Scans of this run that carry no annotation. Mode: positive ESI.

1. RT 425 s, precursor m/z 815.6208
815.621|100;184.073|12;630.548|10;185.076|4;186.077|3;
763.589|3;772.508|2;674.511|2;579.540|1;674.486|1;
762.599|1;768.571|1;674.545|1;772.474|1;812.999|1;
812.610|1;789.045|1;784.582|1

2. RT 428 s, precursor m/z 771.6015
762.597|100;763.601|75;184.074|25;630.549|10

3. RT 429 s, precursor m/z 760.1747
184.074|100;125.001|3;741.613|3

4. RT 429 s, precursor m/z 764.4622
184.074|100;185.076|26;186.078|8;125.000|3

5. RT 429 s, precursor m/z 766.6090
766.609|100;184.073|12;186.078|6;185.076|5;187.080|2;
651.535|1;581.533|1;764.157|1;764.600|1;625.505|1

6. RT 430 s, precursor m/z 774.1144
762.596|100;763.600|72;184.073|28;725.507|20;726.511|9;
601.516|7;579.533|6;602.512|5;632.567|4;146.981|4;
764.626|4;632.546|4;580.527|3

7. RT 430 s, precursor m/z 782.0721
782.072|100;722.547|25;598.544|23;478.321|8;506.353|8;
579.533|8;587.551|7;493.339|6;722.578|5;741.465|4;
763.604|3;394.306|3;642.280|3;579.506|3;492.331|2;
387.280|2;779.604|2;762.596|2

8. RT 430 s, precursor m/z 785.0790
725.503|100;601.517|56;579.532|34;146.982|17;763.602|15;
184.074|12;762.593|9;764.598|7;726.511|6;785.072|6;
441.231|4;782.039|3;762.624|3;782.063|3

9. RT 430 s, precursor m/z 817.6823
759.638|100;184.075|28;784.587|6;632.569|4

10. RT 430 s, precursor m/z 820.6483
762.596|100;820.650|14;184.074|13

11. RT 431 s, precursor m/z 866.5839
866.581|100;784.587|55;784.556|17;725.522|17;601.535|16;
762.614|15;184.074|15;681.576|10;784.619|6;808.588|5;
762.591|4;185.076|3;725.496|3;579.525|3;146.984|1

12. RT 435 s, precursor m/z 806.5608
806.567|100;665.546|81;788.610|17;789.619|13;184.071|7;
790.624|2;637.545|2

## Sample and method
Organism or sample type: Mus musculus
Run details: material: Retina; method: positive ion mode; genotype: db/m control; health: control
Dataset: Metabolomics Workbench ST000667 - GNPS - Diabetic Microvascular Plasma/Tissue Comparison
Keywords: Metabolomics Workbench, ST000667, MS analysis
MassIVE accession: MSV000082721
